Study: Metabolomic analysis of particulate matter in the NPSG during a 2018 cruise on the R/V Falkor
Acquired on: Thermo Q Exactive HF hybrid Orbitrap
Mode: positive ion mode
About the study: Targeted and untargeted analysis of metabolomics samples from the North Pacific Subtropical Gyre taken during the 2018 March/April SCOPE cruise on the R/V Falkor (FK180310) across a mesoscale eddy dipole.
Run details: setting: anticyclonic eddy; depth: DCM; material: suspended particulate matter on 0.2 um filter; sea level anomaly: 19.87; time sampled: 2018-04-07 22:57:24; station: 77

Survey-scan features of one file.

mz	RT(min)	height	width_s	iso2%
234.134	1.94	2.9e5	432	-
190.957	1.96	9.8e5	7	-
399.912	1.96	8.3e5	6	-
149.931	1.96	3.6e5	7	-
155.107	1.97	4.2e5	469	-
124.084	1.97	2.6e5	481	-
160.133	2.00	2.8e5	6	-
195.123	2.02	2.0e6	5	-
153.091	2.02	4.6e5	490	-
135.102	2.02	4.1e5	185	-
212.149	2.02	3.0e5	5	-
169.086	2.03	1.2e6	482	-
114.092	2.03	1.1e6	20	-
95.086	2.03	9.4e5	477	-
183.102	2.03	8.1e5	472	-
118.065	2.03	7.1e5	490	-
115.076	2.03	6.4e5	480	-
109.065	2.03	6.3e5	485	-
198.149	2.03	5.3e5	4	-
141.091	2.03	4.2e5	479	-
165.091	2.03	3.7e5	421	-
127.076	2.03	3.4e5	298	-
216.160	2.03	3.2e5	4	-
119.086	2.03	2.7e5	267	-
107.086	2.03	2.7e5	477	-
201.112	2.03	2.7e5	56	-
308.170	2.03	2.7e5	52	-
243.123	2.03	2.4e5	467	-
111.044	2.03	2.3e5	483	-
138.091	2.05	5.6e6	131	-
245.139	2.05	1.1e6	5	-
227.128	2.05	1.0e6	9	-
285.131	2.05	8.6e5	5	-
239.139	2.05	5.4e5	30	-
280.176	2.05	5.0e5	6	-
199.097	2.05	2.8e5	94	-
308.207	2.06	3.2e5	7	-
202.180	2.08	5.2e5	45	-
185.081	2.08	3.1e5	15	-
155.070	2.08	2.5e5	485	-
264.144	2.08	2.2e5	17	-
152.071	2.11	1.9e6	15	-
124.076	2.11	3.6e5	160	-
87.092	2.13	3.4e6	4	-
101.071	2.13	8.6e5	7	-
98.072	2.13	4.8e5	4	-
85.077	2.13	3.9e5	6	-
89.072	2.13	2.8e5	4	-
140.082	2.13	2.4e5	4	-
151.097	2.16	8.3e5	22	-
168.123	2.16	3.8e5	22	-
130.086	2.22	3.2e5	479	-
156.102	2.23	2.2e5	32	-
168.066	2.26	5.7e5	168	-
124.041	2.26	4.3e5	58	-
206.139	2.26	3.2e5	22	-
182.118	2.29	6.2e5	30	-
181.026	2.29	6.0e5	11	-
200.128	2.34	2.2e5	41	-
123.056	2.48	1.2e6	23	-
170.118	2.84	6.7e5	46	-
188.128	2.84	5.3e5	51	-
125.096	2.91	3.8e5	489	-
235.913	2.92	2.7e5	44	-
144.982	2.98	3.0e6	413	-
233.915	3.04	3.0e5	45	-
146.980	3.06	1.4e6	411	-
121.040	3.06	6.0e5	19	-
139.050	3.07	4.2e5	18	-
116.071	3.12	2.3e5	23	-
171.084	3.14	2.1e6	17	-
153.074	3.14	1.5e6	17	-
97.065	3.20	1.5e6	483	-
137.096	3.20	6.1e5	479	-
111.092	3.20	5.4e5	5	-
181.170	3.20	2.4e5	446	-
150.113	3.21	9.2e5	21	-
87.092	3.23	2.0e6	4	-
101.071	3.23	4.6e5	6	-
113.108	3.23	4.3e5	5	-
98.072	3.23	3.7e5	5	-
85.077	3.23	2.7e5	4	-
124.040	3.24	4.7e5	21	-
150.085	3.38	2.5e5	22	-
181.127	3.46	8.1e5	22	-
164.101	3.46	2.6e5	23	-
180.088	3.50	5.0e5	15	-
87.092	3.64	7.0e5	4	-
123.081	3.78	3.0e6	487	-
265.004	3.78	8.9e5	388	-
139.075	3.78	6.5e5	487	-
111.092	3.78	5.4e5	4	-
87.092	3.78	4.9e5	4	-
113.108	3.78	3.4e5	4	-
157.086	3.78	2.5e5	484	-
126.066	3.78	2.4e5	92	-
181.122	3.80	3.4e5	484	-
138.056	3.81	3.7e7	15	-
136.062	3.81	1.3e6	15	-
388.036	3.81	6.7e5	15	-
137.059	3.81	5.5e5	17	-
139.053	3.81	4.7e5	15	-
195.138	3.89	2.9e5	483	-
123.100	3.90	4.3e5	315	-
114.067	4.01	1.2e6	14	-
99.045	4.01	4.9e5	487	-
181.102	4.07	3.0e5	18	-
282.279	4.13	4.6e5	449	-
179.107	4.28	3.9e5	483	-
166.086	4.28	3.3e5	30	-
120.081	4.28	2.2e5	19	-
154.053	4.40	5.0e5	15	-
61.040	4.76	2.8e6	17	-
112.051	4.79	1.2e6	18	-
137.046	4.79	8.7e5	20	-
144.102	4.94	1.7e6	18	-
206.139	4.99	2.3e5	26	-
132.102	5.05	3.7e6	22	-
76.076	5.18	1.3e7	19	-
130.159	5.24	1.9e6	19	-
152.071	5.29	1.1e6	336	-
162.113	5.30	3.8e5	25	-
113.060	5.32	4.4e5	483	-
127.073	5.35	2.6e6	17	-
112.051	5.35	9.8e5	17	-
139.030	5.37	2.5e5	17	-
117.049	5.38	1.2e7	16	2
233.089	5.38	4.9e5	12	-
116.052	5.41	2.8e5	16	-
184.064	5.43	5.0e5	17	-
125.060	5.46	3.1e5	491	-
378.212	5.46	2.8e5	424	-
179.005	5.47	1.9e6	20	-
211.133	5.47	4.4e5	489	-
215.128	5.47	2.9e5	470	-
181.011	5.49	3.2e7	20	-
90.092	5.49	8.4e5	15	-
241.144	5.49	2.3e5	478	-
180.008	5.50	7.1e5	19	-
171.102	5.50	4.1e5	490	-
392.228	5.50	3.0e5	421	-
276.196	5.52	2.7e5	486	-
92.037	5.56	1.0e6	534	-
122.097	5.61	5.0e6	484	-
121.101	5.61	6.1e5	482	-
133.099	5.61	5.1e5	20	-
278.160	5.61	4.4e5	471	-
290.160	5.61	3.6e5	477	-
248.149	5.61	3.6e5	458	-
193.122	5.61	3.2e5	475	-
204.123	5.63	6.4e5	31	-
355.934	5.63	3.8e5	246	-
272.970	5.63	3.2e5	267	-
353.936	5.64	8.1e5	247	-
141.066	5.66	4.0e5	20	-
312.041	5.67	1.3e6	330	-
111.081	5.67	1.2e6	484	-
338.342	5.69	1.1e6	454	-
322.186	5.69	3.6e5	432	-
276.144	5.69	2.6e5	480	-
118.086	5.70	1.5e8	20	-
123.097	5.70	6.1e5	19	-
124.100	5.72	2.3e7	20	-
119.084	5.72	5.4e5	19	-
123.103	5.72	2.2e5	16	-
225.112	5.75	2.4e5	478	-
157.097	5.78	8.9e5	23	-
334.186	5.78	5.3e5	456	-
127.076	5.80	3.0e5	188	-
348.202	5.80	2.7e5	435	-
118.123	5.83	3.2e5	18	-
113.108	5.89	2.3e5	27	-
136.051	5.89	2.3e5	24	-
153.077	5.92	8.7e5	22	-
105.070	5.92	3.4e5	34	-
139.143	6.06	2.3e5	23	-
160.097	6.18	9.9e5	23	-
138.055	6.30	4.1e6	26	-
186.113	6.36	2.4e5	53	-
185.092	6.54	6.5e5	18	-
175.108	6.54	5.0e5	24	-
158.081	6.54	2.3e5	26	-
139.050	6.56	6.1e5	36	-
170.118	6.56	6.0e5	25	-
152.057	6.68	3.3e7	17	1
155.054	6.68	8.1e6	18	-
162.113	6.68	4.3e6	17	-
174.039	6.68	3.6e6	21	-
177.036	6.68	8.7e5	21	-
325.088	6.68	8.5e5	13	-
153.054	6.68	6.4e5	20	-
168.066	6.68	6.0e5	291	-
213.109	6.68	5.6e5	18	-
328.086	6.68	3.7e5	14	-
135.030	6.68	3.4e5	18	-
112.076	6.68	3.3e5	484	-
118.087	6.74	6.4e6	4	-
87.092	6.74	1.7e6	4	-
103.087	6.74	2.3e5	7	-
236.149	6.77	4.9e5	19	-
190.108	6.77	2.5e5	284	-
146.118	6.79	3.8e5	16	-
148.097	6.82	2.3e6	17	-
180.102	6.83	6.0e5	19	-
173.092	6.85	1.1e6	16	-
165.058	6.86	1.0e6	15	-
121.032	6.88	4.0e6	15	5
147.047	6.88	2.7e5	16	-
72.081	6.92	2.3e5	28	-
62.061	6.95	4.4e6	435	-
160.097	6.95	3.6e6	16	-
171.113	6.95	7.9e5	499	-
166.086	6.97	2.9e5	23	-
126.137	7.05	8.3e5	17	-
80.132	7.08	3.5e5	18	-
104.071	7.09	1.1e6	370	-
198.124	7.09	3.0e5	15	-
122.081	7.11	2.2e6	13	-
181.031	7.11	2.3e5	51	-
155.082	7.27	8.8e6	14	-
194.118	7.37	2.9e5	70	-
158.118	7.40	2.6e5	17	-
70.066	7.43	3.7e5	17	-
123.115	7.46	4.2e6	15	-
116.071	7.46	3.2e6	15	-
122.108	7.46	9.7e5	16	-
227.980	7.46	6.6e5	31	-
77.110	7.46	3.7e5	15	-
184.956	7.46	2.5e5	32	-
225.983	7.47	6.0e5	33	-
143.082	7.50	1.7e6	33	-
186.954	7.52	2.5e5	33	-
181.127	7.57	1.2e6	24	-
164.101	7.64	2.6e5	24	-
166.046	7.64	2.4e5	113	-
97.992	7.66	4.2e5	124	-
165.067	7.66	3.2e5	120	-
123.041	7.67	6.6e6	127	15
164.067	7.67	3.1e6	129	-
144.102	7.67	1.6e6	15	-
141.051	7.67	1.1e6	111	16
124.041	7.67	8.3e5	125	-
82.014	7.69	4.2e5	113	-
100.025	7.70	3.2e5	75	-
166.065	7.77	4.4e5	116	-
139.018	7.81	5.2e5	126	-
106.087	7.81	4.9e5	17	-
250.988	7.84	1.1e7	386	-
268.014	7.84	7.9e5	370	-
166.086	7.84	4.9e5	17	-
223.977	7.84	2.7e5	373	-
132.102	7.89	2.2e7	17	-
160.097	7.99	6.8e5	22	-
135.047	8.15	9.7e7	15	-
162.113	8.15	2.6e6	21	-
136.047	8.15	7.3e5	15	-
138.047	8.15	2.3e5	17	-
63.027	8.18	4.1e5	15	-
137.043	8.19	4.6e6	16	-
179.074	8.19	4.0e5	17	-
137.052	8.24	4.2e5	12	-
146.118	8.25	2.1e6	19	-
757.017	8.25	2.8e5	42	-
759.014	8.27	2.4e5	41	-
213.099	8.27	2.4e5	70	-
129.066	8.28	4.0e6	16	-
122.097	8.51	3.6e6	340	-
236.149	8.59	6.1e5	25	-
134.081	8.67	2.4e5	30	-
212.095	8.70	3.1e6	83	-
159.076	8.71	4.6e5	20	-
101.108	8.74	3.2e5	9	-
176.128	8.96	8.1e5	15	-
165.133	8.97	3.9e5	19	-
148.106	8.99	1.9e6	19	-
74.097	9.03	1.9e7	6	-
550.063	9.03	5.4e5	40	-
718.059	9.05	4.2e5	38	-
419.552	9.05	3.1e5	33	-
499.057	9.07	1.3e6	44	-
497.060	9.07	9.4e5	47	-
116.119	9.11	3.2e5	9	-
175.108	9.11	2.4e5	12	-
417.555	9.11	2.4e5	34	-
342.044	9.14	1.2e6	50	-
713.067	9.16	1.2e7	49	79
711.070	9.16	1.0e7	49	-
717.061	9.16	5.4e6	49	-
709.073	9.16	4.9e6	50	-
340.047	9.16	2.7e6	55	-
719.058	9.16	2.2e6	49	32
446.054	9.16	2.1e6	48	-
444.057	9.16	1.8e6	48	-
179.041	9.16	1.4e6	50	-
552.060	9.16	1.4e6	37	-
553.059	9.16	1.3e6	35	-
707.076	9.16	1.2e6	49	-
554.057	9.16	1.1e6	36	-
551.062	9.16	9.8e5	34	-
501.054	9.16	9.5e5	44	-
285.047	9.16	9.2e5	49	-
393.050	9.16	9.0e5	49	-
391.053	9.16	8.9e5	49	-
555.056	9.16	7.0e5	34	-
442.060	9.16	6.3e5	47	-
283.050	9.16	5.6e5	50	-
450.048	9.16	4.9e5	48	-
395.048	9.16	4.6e5	50	-
605.063	9.16	4.4e5	36	-
556.054	9.16	4.4e5	36	-
660.064	9.16	4.0e5	44	-
389.056	9.16	3.8e5	50	-
495.063	9.16	3.3e5	44	-
447.052	9.16	3.1e5	36	-
874.074	9.16	3.0e5	28	-
873.075	9.16	2.9e5	28	-
872.077	9.16	2.7e5	29	-
609.057	9.16	2.6e5	36	-
608.059	9.16	2.3e5	29	-
312.547	9.16	2.3e5	32	-
420.550	9.17	2.3e5	35	-
269.125	9.19	4.6e5	7	-
104.107	9.20	1.2e7	6	-
338.050	9.20	3.5e6	55	-
181.038	9.20	4.4e5	50	-
186.160	9.20	3.9e5	7	-
339.048	9.20	3.8e5	42	-
344.041	9.20	3.0e5	54	-
336.053	9.22	1.7e6	56	-
177.044	9.22	1.5e6	50	-
252.144	9.22	1.2e6	13	-
716.062	9.22	1.0e6	38	-
287.044	9.22	5.8e5	50	-
658.067	9.22	3.8e5	43	-
606.062	9.22	3.2e5	32	-
662.061	9.22	3.0e5	39	-
607.060	9.25	5.2e5	35	-
101.108	9.25	4.0e5	7	-
418.553	9.25	3.8e5	34	-
127.087	9.30	6.5e5	6	-
87.092	9.30	2.3e5	7	-
448.051	9.31	1.3e6	48	-
103.087	9.31	6.7e5	5	-
503.051	9.31	4.6e5	45	-
164.128	9.31	3.5e5	6	-
73.077	9.31	2.9e5	7	-
109.076	9.31	2.5e5	5	-
179.074	9.33	1.6e6	16	5
115.087	9.33	1.5e6	6	-
130.098	9.33	2.9e5	6	-
60.064	9.42	6.8e5	10	-
170.994	9.42	5.8e5	53	88
194.010	9.44	2.0e6	59	79
152.983	9.44	1.2e6	54	80
156.984	9.44	6.5e5	55	33
198.004	9.44	4.0e5	60	-
92.037	9.45	7.3e5	308	-
115.958	9.45	2.6e5	40	-
198.011	9.48	5.0e5	61	-
289.930	9.50	3.1e5	15	-
132.077	9.51	9.2e5	17	-
159.017	9.51	6.4e5	17	39
176.092	9.51	5.6e5	12	-
182.033	9.55	2.7e6	21	47
141.006	9.55	1.8e6	18	43
93.074	9.59	8.1e5	14	-
90.056	9.59	3.7e5	14	-
367.094	9.61	1.5e6	25	-
258.110	9.61	7.3e5	13	-
111.069	9.61	4.0e5	17	-
123.041	9.62	1.7e7	205	14
164.067	9.62	7.6e6	204	15
181.031	9.62	1.2e6	201	-
157.074	9.62	1.2e6	18	-
193.053	9.62	9.0e5	18	4
309.041	9.62	4.4e5	202	-
183.029	9.62	3.9e5	200	-
190.107	9.62	3.2e5	26	-
156.077	9.62	2.3e5	17	-
239.022	9.64	2.7e5	199	-
82.014	9.65	1.1e6	205	-
99.045	9.65	2.7e5	561	-
153.091	9.67	2.7e5	575	-
124.044	9.68	6.8e5	205	-
206.102	9.68	2.7e5	15	-
225.021	9.68	2.4e5	201	-
126.022	9.70	3.6e5	18	-
209.048	9.78	8.7e5	15	4
139.075	9.82	3.2e5	575	-
146.092	9.82	2.3e5	13	-
147.076	9.89	2.4e6	15	-
130.050	9.89	1.4e6	14	-
84.045	9.89	3.7e5	14	-
111.081	9.93	6.0e5	606	-
100.076	9.93	4.6e5	662	-
95.086	9.93	4.3e5	607	-
183.102	9.93	3.7e5	566	-
171.113	10.01	3.8e5	212	-
372.190	10.04	8.4e5	12	-
377.146	10.04	4.1e5	11	-
